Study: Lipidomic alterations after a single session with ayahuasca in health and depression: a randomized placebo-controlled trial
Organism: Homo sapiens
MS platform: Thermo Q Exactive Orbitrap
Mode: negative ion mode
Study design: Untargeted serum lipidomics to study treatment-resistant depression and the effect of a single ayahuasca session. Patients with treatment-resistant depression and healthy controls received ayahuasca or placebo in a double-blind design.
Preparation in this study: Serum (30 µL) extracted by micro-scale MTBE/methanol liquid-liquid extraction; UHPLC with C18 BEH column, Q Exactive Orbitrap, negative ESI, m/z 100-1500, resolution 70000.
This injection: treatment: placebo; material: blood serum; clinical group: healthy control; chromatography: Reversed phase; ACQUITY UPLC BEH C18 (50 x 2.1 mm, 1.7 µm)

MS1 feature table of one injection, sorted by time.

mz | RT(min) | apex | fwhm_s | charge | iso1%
137.0275 | 0.36 | 5.1e5 | 93 | - | -
490.8512 | 0.36 | 3.1e5 | 19 | - | -
492.8485 | 0.36 | 1.7e5 | 18 | - | -
413.8237 | 0.36 | 1.1e5 | 18 | - | -
142.0120 | 0.36 | 7.7e4 | 10 | - | -
350.8723 | 0.37 | 1.1e5 | 22 | - | -
253.2173 | 0.37 | 9.2e4 | 29 | - | -
249.1496 | 0.37 | 8.1e4 | 11 | - | -
598.8209 | 0.38 | 1.6e5 | 18 | - | -
283.1552 | 0.38 | 8.7e4 | 11 | - | -
414.8708 | 0.39 | 4.5e5 | 19 | 1 | 25
350.8606 | 0.39 | 1.7e5 | 22 | - | -
432.9879 | 0.39 | 1.5e5 | 22 | - | -
504.8305 | 0.39 | 1.1e5 | 20 | - | -
358.9515 | 0.40 | 3.0e5 | 24 | 1 | 27
522.8407 | 0.40 | 2.6e5 | 22 | - | -
510.8098 | 0.40 | 2.6e5 | 25 | - | -
600.8185 | 0.40 | 9.4e4 | 17 | - | -
387.2025 | 0.40 | 7.8e4 | 12 | - | -
426.8526 | 0.42 | 3.3e5 | 20 | - | -
237.9503 | 0.42 | 2.6e5 | 21 | - | -
379.0548 | 0.42 | 9.6e4 | 15 | - | -
285.2073 | 0.42 | 9.2e4 | 17 | - | -
178.0953 | 0.42 | 8.8e4 | 23 | - | -
316.9254 | 0.43 | 1.1e5 | 24 | - | -
131.0713 | 0.43 | 8.9e4 | 5 | - | -
330.9557 | 0.44 | 4.6e5 | 24 | - | -
236.9531 | 0.44 | 3.4e5 | 22 | 1 | 20
572.8052 | 0.44 | 2.5e5 | 26 | - | -
125.9000 | 0.44 | 1.8e5 | 6 | - | -
568.8282 | 0.44 | 1.4e5 | 14 | - | -
296.9198 | 0.44 | 1.3e5 | 13 | - | -
689.7125 | 0.44 | 1.0e5 | 19 | - | -
240.0592 | 0.44 | 8.0e4 | 12 | - | -
472.8417 | 0.44 | 7.9e4 | 12 | - | -
289.1294 | 0.44 | 7.8e4 | 10 | - | -
748.6783 | 0.44 | 7.5e4 | 7 | - | -
431.8349 | 0.45 | 3.7e5 | 23 | - | -
628.7463 | 0.45 | 3.4e5 | 21 | - | -
509.8121 | 0.45 | 3.3e5 | 25 | - | -
550.8597 | 0.45 | 1.2e5 | 19 | - | -
378.9405 | 0.45 | 1.2e5 | 24 | - | -
767.6896 | 0.45 | 8.0e4 | 7 | - | -
131.0349 | 0.45 | 8.0e4 | 13 | - | -
216.8303 | 0.45 | 8.0e4 | 5 | - | -
396.8607 | 0.45 | 7.8e4 | 15 | - | -
451.8750 | 0.46 | 2.7e5 | 14 | - | -
376.9441 | 0.46 | 2.3e5 | 14 | - | -
552.7664 | 0.46 | 1.5e5 | 25 | - | -
298.9661 | 0.46 | 1.1e5 | 12 | - | -
353.9486 | 0.46 | 9.7e4 | 13 | - | -
382.0296 | 0.46 | 9.4e4 | 18 | - | -
410.8174 | 0.46 | 8.3e4 | 9 | - | -
406.9361 | 0.48 | 3.0e5 | 23 | 1 | 22
547.8628 | 0.48 | 2.7e5 | 12 | 1 | 43
394.8633 | 0.48 | 1.4e5 | 16 | - | -
529.8521 | 0.48 | 9.5e4 | 12 | - | -
521.2371 | 0.48 | 8.0e4 | 13 | - | -
550.7689 | 0.49 | 4.4e5 | 21 | - | -
125.8999 | 0.49 | 2.0e5 | 4 | - | -
629.7457 | 0.49 | 1.9e5 | 13 | - | -
625.8398 | 0.49 | 9.8e4 | 10 | - | -
414.8212 | 0.49 | 7.9e4 | 7 | - | -
230.9346 | 0.50 | 1.7e5 | 12 | - | -
630.7435 | 0.50 | 1.6e5 | 14 | - | -
490.8013 | 0.50 | 1.5e5 | 25 | 1 | 41
275.9712 | 0.50 | 1.3e5 | 27 | - | -
610.7899 | 0.50 | 1.2e5 | 19 | - | -
470.8281 | 0.50 | 9.3e4 | 28 | - | -
339.2902 | 0.50 | 8.1e4 | 18 | - | -
435.8608 | 0.51 | 1.5e5 | 31 | - | -
188.8975 | 0.53 | 2.8e5 | 18 | - | -
494.8279 | 0.53 | 1.2e5 | 30 | - | -
402.9954 | 0.53 | 8.9e4 | 19 | - | -
433.9550 | 0.54 | 2.0e5 | 13 | - | -
190.8946 | 0.54 | 1.9e5 | 18 | - | -
471.8818 | 0.54 | 1.7e5 | 14 | - | -
356.9766 | 0.54 | 1.6e5 | 15 | - | -
452.8735 | 0.54 | 1.5e5 | 12 | - | -
688.7130 | 0.54 | 1.5e5 | 20 | - | -
766.6902 | 0.54 | 1.0e5 | 21 | - | -
470.2817 | 0.55 | 8.7e4 | 7 | - | -
654.8081 | 0.55 | 8.4e4 | 20 | - | -
125.9000 | 0.56 | 1.8e5 | 4 | - | -
512.8381 | 0.56 | 1.5e5 | 27 | - | -
375.8938 | 0.57 | 2.4e5 | 20 | - | -
172.9502 | 0.57 | 1.0e5 | 12 | - | -
225.1495 | 0.57 | 7.8e4 | 4 | - | -
307.9931 | 0.59 | 3.3e5 | 18 | - | -
314.8733 | 0.59 | 1.0e5 | 20 | - | -
385.9705 | 0.60 | 2.1e5 | 13 | - | -
141.0109 | 0.61 | 1.5e5 | 10 | - | -
458.0100 | 0.61 | 1.4e5 | 15 | - | -
125.0431 | 0.61 | 8.7e4 | 11 | - | -
357.9744 | 0.62 | 9.1e4 | 15 | - | -
278.0006 | 0.64 | 4.3e5 | 18 | - | -
130.9921 | 0.64 | 3.2e5 | 11 | - | -
141.0116 | 0.64 | 1.6e5 | 6 | - | -
125.8998 | 0.64 | 1.5e5 | 7 | - | -
194.9398 | 0.64 | 8.8e4 | 8 | - | -
282.9481 | 0.64 | 7.6e4 | 15 | - | -
546.2590 | 0.65 | 2.3e5 | 10 | - | -
489.2475 | 0.66 | 1.3e5 | 17 | - | -
297.0079 | 0.66 | 8.1e4 | 11 | - | -
470.2609 | 0.66 | 7.9e4 | 13 | - | -
617.7367 | 0.67 | 2.8e5 | 5 | 2 | 62
302.0099 | 0.67 | 1.6e5 | 3 | - | -
240.0186 | 0.67 | 1.3e5 | 3 | - | -
467.3121 | 0.67 | 1.2e5 | 11 | - | -
205.9891 | 0.67 | 1.2e5 | 4 | - | -
405.2857 | 0.67 | 1.2e5 | 23 | - | -
332.8838 | 0.67 | 1.1e5 | 20 | - | -
436.8584 | 0.67 | 1.0e5 | 22 | - | -
534.8204 | 0.67 | 8.2e4 | 7 | - | -
224.0619 | 0.68 | 4.5e5 | 4 | 2 | 23
396.9305 | 0.68 | 2.2e5 | 10 | - | -
336.0395 | 0.68 | 9.6e4 | 4 | - | -
143.9913 | 0.68 | 8.9e4 | 11 | - | -
289.0025 | 0.68 | 8.6e4 | 4 | - | -
147.9629 | 0.68 | 7.8e4 | 6 | - | -
209.9689 | 0.70 | 4.4e5 | 10 | - | -
336.9640 | 0.70 | 2.0e5 | 7 | - | -
474.8537 | 0.70 | 1.6e5 | 20 | - | -
148.9700 | 0.70 | 1.4e5 | 7 | - | -
255.9604 | 0.70 | 1.2e5 | 11 | - | -
376.8909 | 0.70 | 1.1e5 | 16 | - | -
381.0088 | 0.70 | 1.0e5 | 3 | - | -
256.9580 | 0.70 | 9.8e4 | 12 | - | -
254.6227 | 0.70 | 9.1e4 | 4 | - | -
467.2863 | 0.70 | 8.6e4 | 19 | - | -
414.8867 | 0.71 | 2.1e5 | 10 | - | -
276.9430 | 0.71 | 1.5e5 | 7 | - | -
336.9096 | 0.71 | 1.4e5 | 7 | - | -
255.6309 | 0.71 | 1.2e5 | 4 | - | -
387.0257 | 0.71 | 9.6e4 | 4 | - | -
141.0242 | 0.71 | 8.9e4 | 8 | - | -
223.9846 | 0.72 | 5.0e5 | 4 | - | -
140.9128 | 0.72 | 2.9e5 | 11 | - | -
519.2399 | 0.72 | 2.5e5 | 3 | - | -
165.0053 | 0.73 | 4.0e5 | 7 | - | -
254.9819 | 0.73 | 2.7e5 | 3 | - | -
390.9494 | 0.73 | 2.6e5 | 5 | - | -
281.9728 | 0.73 | 2.5e5 | 6 | - | -
244.9499 | 0.73 | 1.3e5 | 5 | - | -
197.0818 | 0.73 | 1.1e5 | 4 | - | -
167.8365 | 0.75 | 5.1e5 | 5 | - | -
181.0003 | 0.75 | 5.1e5 | 4 | - | -
209.0455 | 0.75 | 5.1e5 | 5 | - | -
312.9719 | 0.75 | 4.3e5 | 4 | - | -
577.8693 | 0.75 | 3.6e5 | 3 | - | -
659.3760 | 0.75 | 3.2e5 | 4 | - | -
140.9862 | 0.75 | 3.2e5 | 4 | - | -
210.9215 | 0.75 | 2.9e5 | 4 | - | -
188.0064 | 0.75 | 2.8e5 | 4 | - | -
605.9005 | 0.75 | 2.8e5 | 3 | - | -
251.9810 | 0.75 | 2.5e5 | 7 | - | -
191.0196 | 0.75 | 2.4e5 | 4 | - | -
191.0561 | 0.75 | 2.0e5 | 6 | - | -
260.8729 | 0.75 | 2.0e5 | 4 | - | -
199.0110 | 0.75 | 1.8e5 | 4 | - | -
361.9213 | 0.75 | 1.8e5 | 4 | - | -
140.0064 | 0.75 | 1.8e5 | 4 | - | -
194.9556 | 0.75 | 1.7e5 | 6 | - | -
195.8106 | 0.75 | 1.6e5 | 4 | - | -
231.0508 | 0.75 | 1.6e5 | 4 | - | -
354.7709 | 0.75 | 1.5e5 | 4 | - | -
205.0717 | 0.75 | 1.3e5 | 4 | - | -
163.0247 | 0.75 | 1.2e5 | 3 | - | -
169.8338 | 0.76 | 5.0e5 | 5 | - | -
147.0298 | 0.76 | 4.4e5 | 5 | - | -
192.9585 | 0.76 | 4.4e5 | 5 | - | -
216.9092 | 0.76 | 3.9e5 | 3 | - | -
132.9542 | 0.76 | 3.7e5 | 4 | - | -
355.0346 | 0.76 | 3.7e5 | 4 | - | -
236.8563 | 0.76 | 3.7e5 | 4 | - | -
425.0528 | 0.76 | 3.6e5 | 6 | - | -
437.1447 | 0.76 | 3.5e5 | 4 | - | -
196.9656 | 0.76 | 3.5e5 | 4 | - | -
115.0037 | 0.76 | 3.3e5 | 4 | - | -
525.0704 | 0.76 | 3.0e5 | 4 | - | -
294.8146 | 0.76 | 2.8e5 | 4 | - | -
245.0486 | 0.76 | 2.7e5 | 4 | - | -
107.0500 | 0.76 | 2.7e5 | 4 | - | -
283.9177 | 0.76 | 2.4e5 | 3 | - | -
231.0871 | 0.76 | 2.3e5 | 6 | - | -
203.0561 | 0.76 | 2.2e5 | 5 | - | -
212.8772 | 0.76 | 2.2e5 | 4 | - | -
257.1032 | 0.76 | 2.1e5 | 6 | - | -
177.0404 | 0.76 | 2.0e5 | 4 | - | -
219.0874 | 0.76 | 2.0e5 | 5 | - | -
175.0611 | 0.76 | 2.0e5 | 5 | - | -
285.2071 | 0.76 | 1.9e5 | 8 | - | -
410.7321 | 0.76 | 1.8e5 | 4 | - | -
200.1735 | 0.76 | 1.8e5 | 6 | - | -
143.0349 | 0.76 | 1.8e5 | 6 | - | -
197.8079 | 0.76 | 1.8e5 | 4 | - | -
562.9970 | 0.76 | 1.6e5 | 6 | - | -
213.0770 | 0.76 | 1.6e5 | 6 | - | -
183.0159 | 0.76 | 1.5e5 | 5 | - | -
230.9163 | 0.76 | 1.5e5 | 9 | - | -
175.0247 | 0.76 | 1.5e5 | 4 | - | -
257.1756 | 0.76 | 1.5e5 | 5 | - | -
468.6910 | 0.76 | 1.4e5 | 4 | - | -
333.0285 | 0.76 | 1.4e5 | 4 | - | -
259.1547 | 0.76 | 1.3e5 | 7 | - | -
259.0825 | 0.76 | 1.3e5 | 4 | - | -
303.1452 | 0.76 | 1.1e5 | 5 | - | -
257.0666 | 0.76 | 9.6e4 | 3 | - | -
152.8836 | 0.77 | 4.9e5 | 4 | - | -
173.0818 | 0.77 | 4.4e5 | 4 | - | -
156.9157 | 0.77 | 4.1e5 | 4 | - | -
227.0925 | 0.77 | 3.7e5 | 4 | - | -
136.8631 | 0.77 | 3.5e5 | 5 | - | -
202.9970 | 0.77 | 3.3e5 | 4 | - | -
292.8177 | 0.77 | 3.1e5 | 4 | - | -
243.0871 | 0.77 | 3.1e5 | 5 | - | -
168.9141 | 0.77 | 3.0e5 | 2 | - | -
159.0298 | 0.77 | 3.0e5 | 4 | - | -
259.1186 | 0.77 | 2.9e5 | 5 | - | -
273.0979 | 0.77 | 2.7e5 | 4 | - | -
171.8315 | 0.77 | 2.6e5 | 5 | - | -
217.1079 | 0.77 | 2.5e5 | 4 | - | -
243.1234 | 0.77 | 2.5e5 | 6 | - | -
352.7732 | 0.77 | 2.5e5 | 5 | - | -
217.0716 | 0.77 | 2.3e5 | 6 | - | -
230.0166 | 0.77 | 2.3e5 | 4 | - | -
203.0925 | 0.77 | 2.3e5 | 4 | - | -
199.0976 | 0.77 | 2.2e5 | 13 | - | -
241.1194 | 0.77 | 2.1e5 | 4 | - | -
239.0922 | 0.77 | 2.1e5 | 3 | - | -
133.0142 | 0.77 | 2.1e5 | 5 | - | -
154.8807 | 0.77 | 2.1e5 | 4 | - | -
133.9916 | 0.77 | 2.0e5 | 5 | - | -
287.1132 | 0.77 | 2.0e5 | 4 | - | -
215.1286 | 0.77 | 2.0e5 | 5 | - | -
273.1349 | 0.77 | 2.0e5 | 5 | - | -
350.7763 | 0.77 | 2.0e5 | 4 | - | -
427.0499 | 0.77 | 1.9e5 | 6 | - | -
271.1189 | 0.77 | 1.8e5 | 6 | - | -
229.1444 | 0.77 | 1.8e5 | 6 | - | -
137.0244 | 0.77 | 1.8e5 | 6 | - | -
301.1288 | 0.77 | 1.7e5 | 6 | - | -
227.1287 | 0.77 | 1.6e5 | 9 | - | -
313.1654 | 0.77 | 1.6e5 | 6 | - | -
257.1395 | 0.77 | 1.6e5 | 8 | - | -
351.1216 | 0.77 | 1.6e5 | 4 | - | -
220.9412 | 0.77 | 1.4e5 | 4 | - | -
147.9686 | 0.77 | 1.4e5 | 6 | - | -
245.0664 | 0.77 | 1.4e5 | 4 | - | -
887.5109 | 0.77 | 1.3e5 | 3 | - | -
299.1497 | 0.77 | 1.3e5 | 8 | - | -
229.0718 | 0.77 | 1.2e5 | 3 | - | -
201.0405 | 0.77 | 1.2e5 | 4 | - | -
259.0278 | 0.77 | 1.0e5 | 4 | - | -
150.8865 | 0.78 | 4.8e5 | 4 | - | -
182.0320 | 0.78 | 4.5e5 | 6 | - | -
266.8035 | 0.78 | 4.5e5 | 5 | - | -
173.0454 | 0.78 | 3.6e5 | 5 | - | -
270.7983 | 0.78 | 3.2e5 | 4 | - | -
176.9006 | 0.78 | 3.2e5 | 5 | - | -
215.0922 | 0.78 | 3.0e5 | 7 | - | -
131.0349 | 0.78 | 2.7e5 | 8 | - | -
315.1450 | 0.78 | 2.6e5 | 7 | - | -
189.0767 | 0.78 | 2.5e5 | 6 | - | -
201.0767 | 0.78 | 2.4e5 | 6 | - | -
161.0454 | 0.78 | 2.3e5 | 7 | - | -
328.7562 | 0.78 | 2.3e5 | 4 | - | -
199.0611 | 0.78 | 2.0e5 | 3 | - | -
157.0504 | 0.78 | 1.6e5 | 7 | - | -
153.0192 | 0.78 | 1.6e5 | 5 | - | -
382.8953 | 0.78 | 1.6e5 | 4 | - | -
289.1295 | 0.78 | 1.5e5 | 5 | - | -
229.1081 | 0.78 | 1.4e5 | 8 | - | -
386.7152 | 0.78 | 1.2e5 | 4 | - | -
241.1444 | 0.78 | 1.1e5 | 11 | - | -
244.9656 | 0.78 | 8.9e4 | 6 | - | -
178.9631 | 0.79 | 4.2e5 | 7 | - | -
171.0662 | 0.79 | 3.4e5 | 4 | - | -
185.0819 | 0.79 | 3.4e5 | 9 | - | -
198.9754 | 0.79 | 2.0e5 | 5 | - | -
181.0506 | 0.79 | 1.6e5 | 5 | - | -
253.1443 | 0.79 | 1.4e5 | 7 | - | -
237.9503 | 0.79 | 1.2e5 | 4 | - | -
372.8650 | 0.80 | 2.7e5 | 3 | - | -
393.9044 | 0.80 | 2.4e5 | 2 | - | -
236.9528 | 0.80 | 1.7e5 | 3 | - | -
362.9814 | 0.80 | 1.1e5 | 4 | - | -
167.0712 | 0.80 | 9.6e4 | 4 | - | -
185.9939 | 0.80 | 9.0e4 | 4 | - | -
141.0110 | 0.82 | 4.1e5 | 11 | - | -
271.9848 | 0.82 | 4.0e5 | 2 | - | -
380.0326 | 0.82 | 3.1e5 | 14 | - | -
370.8941 | 0.82 | 1.9e5 | 3 | - | -
282.9482 | 0.82 | 1.8e5 | 9 | - | -
103.0401 | 0.82 | 1.4e5 | 10 | - | -
130.9922 | 0.82 | 1.1e5 | 3 | - | -
395.1895 | 0.82 | 1.1e5 | 4 | - | -
291.0075 | 0.83 | 2.0e5 | 24 | - | -
125.9000 | 0.83 | 1.7e5 | 7 | - | -
140.9736 | 0.83 | 1.7e5 | 4 | - | -
142.9097 | 0.83 | 1.5e5 | 12 | - | -
327.1431 | 0.83 | 9.1e4 | 4 | - | -
371.1702 | 0.83 | 8.6e4 | 4 | - | -
449.0975 | 0.83 | 8.4e4 | 7 | - | -
378.0583 | 0.83 | 8.4e4 | 35 | - | -
172.0979 | 0.83 | 8.1e4 | 3 | - | -
117.0557 | 0.84 | 2.7e5 | 7 | - | -
275.0261 | 0.84 | 1.9e5 | 68 | - | -
213.0256 | 0.84 | 1.8e5 | 49 | - | -
181.0094 | 0.84 | 1.5e5 | 35 | - | -
149.0607 | 0.84 | 1.4e5 | 5 | - | -
318.0365 | 0.84 | 1.3e5 | 50 | - | -
183.0330 | 0.84 | 1.1e5 | 17 | - | -
136.9359 | 0.84 | 1.0e5 | 29 | - | -
257.0519 | 0.84 | 8.4e4 | 27 | - | -
345.0154 | 0.84 | 8.3e4 | 20 | - | -
168.0282 | 0.84 | 7.6e4 | 4 | - | -
141.0113 | 0.85 | 4.9e5 | 11 | - | -
146.0459 | 0.85 | 3.2e5 | 10 | - | -
144.0276 | 0.85 | 1.9e5 | 4 | - | -
163.0764 | 0.85 | 1.9e5 | 7 | - | -
159.1025 | 0.85 | 1.8e5 | 10 | - | -
131.0712 | 0.85 | 1.4e5 | 12 | - | -
287.1498 | 0.85 | 1.3e5 | 12 | - | -
173.1181 | 0.85 | 1.3e5 | 9 | - | -
172.9500 | 0.85 | 9.3e4 | 7 | - | -
463.0122 | 0.85 | 8.5e4 | 29 | - | -
228.1602 | 0.85 | 7.8e4 | 3 | - | -
148.9700 | 0.87 | 2.4e5 | 7 | - | -
141.0612 | 0.87 | 2.3e5 | 14 | - | -
311.1402 | 0.87 | 2.3e5 | 5 | - | -
147.9629 | 0.87 | 2.1e5 | 7 | - | -
197.9631 | 0.87 | 1.6e5 | 6 | - | -
389.0763 | 0.87 | 1.4e5 | 20 | - | -
145.0869 | 0.87 | 1.3e5 | 9 | - | -
309.1707 | 0.87 | 1.2e5 | 7 | - | -
440.9490 | 0.87 | 1.1e5 | 22 | - | -
187.1339 | 0.87 | 1.0e5 | 26 | - | -
127.8972 | 0.87 | 8.2e4 | 24 | - | -
168.9994 | 0.87 | 8.2e4 | 18 | - | -
242.1761 | 0.88 | 2.8e5 | 6 | - | -
449.1497 | 0.88 | 2.0e5 | 5 | - | -
447.1344 | 0.88 | 1.9e5 | 4 | - | -
373.0102 | 0.88 | 1.1e5 | 22 | - | -
263.0124 | 0.88 | 9.9e4 | 27 | - | -
221.1546 | 0.88 | 9.0e4 | 4 | - | -
315.1809 | 0.88 | 7.8e4 | 7 | - | -
174.0019 | 0.89 | 4.5e5 | 4 | - | -
209.9689 | 0.89 | 4.2e5 | 7 | - | -
759.4647 | 0.89 | 3.2e5 | 4 | 1 | 43
418.9128 | 0.89 | 2.5e5 | 33 | - | -
140.9716 | 0.89 | 2.5e5 | 9 | - | -
144.0276 | 0.89 | 2.4e5 | 3 | - | -
146.9826 | 0.89 | 2.0e5 | 4 | - | -
209.0043 | 0.89 | 2.0e5 | 22 | - | -
478.9338 | 0.89 | 1.9e5 | 30 | - | -
306.0265 | 0.89 | 1.8e5 | 28 | - | -
165.0920 | 0.89 | 1.8e5 | 5 | - | -
375.1785 | 0.89 | 1.5e5 | 4 | - | -
269.1314 | 0.89 | 1.4e5 | 4 | - | -
236.1054 | 0.89 | 1.2e5 | 5 | - | -
141.0073 | 0.89 | 9.1e4 | 10 | - | -
190.8945 | 0.89 | 9.0e4 | 7 | - | -
329.2332 | 0.89 | 7.6e4 | 7 | - | -
171.0274 | 0.90 | 5.1e5 | 9 | - | -
239.1288 | 0.90 | 3.9e5 | 5 | - | -
195.1389 | 0.90 | 1.2e5 | 5 | - | -
500.9156 | 0.90 | 1.1e5 | 19 | - | -
215.1650 | 0.90 | 8.3e4 | 13 | - | -
151.0260 | 0.91 | 4.0e5 | 4 | - | -
243.1711 | 0.91 | 1.2e5 | 4 | - | -
262.9894 | 0.93 | 1.6e5 | 7 | - | -
297.0079 | 0.93 | 1.4e5 | 29 | - | -
141.0259 | 0.93 | 1.2e5 | 44 | - | -
448.3068 | 0.94 | 2.0e5 | 4 | - | -
140.9737 | 0.94 | 1.7e5 | 4 | - | -
293.0488 | 0.94 | 1.5e5 | 5 | - | -
125.9001 | 0.94 | 1.4e5 | 13 | - | -
400.1458 | 0.94 | 9.1e4 | 4 | - | -
243.0620 | 0.95 | 2.6e5 | 5 | - | -
149.0454 | 0.95 | 2.5e5 | 4 | - | -
279.0388 | 0.95 | 2.3e5 | 5 | - | -
321.0800 | 0.95 | 1.9e5 | 4 | - | -
306.0579 | 0.95 | 1.6e5 | 5 | - | -
225.0616 | 0.95 | 1.3e5 | 5 | - | -
340.1246 | 0.95 | 1.1e5 | 4 | - | -
298.9893 | 0.95 | 1.0e5 | 3 | - | -
701.4112 | 0.95 | 9.4e4 | 4 | - | -
267.0733 | 0.95 | 9.1e4 | 5 | - | -
261.0591 | 0.95 | 9.0e4 | 3 | - | -
199.0379 | 0.96 | 3.6e5 | 5 | - | -
131.0350 | 0.96 | 2.9e5 | 6 | - | -
263.0179 | 0.96 | 2.0e5 | 5 | - | -
418.9671 | 0.96 | 1.9e5 | 16 | - | -
163.0612 | 0.96 | 1.8e5 | 6 | - | -
225.1122 | 0.96 | 9.8e4 | 14 | - | -
209.0670 | 0.96 | 9.6e4 | 16 | - | -
124.0074 | 0.98 | 3.0e5 | 4 | - | -
474.8536 | 0.98 | 2.1e5 | 64 | - | -
221.0666 | 0.98 | 1.5e5 | 8 | - | -
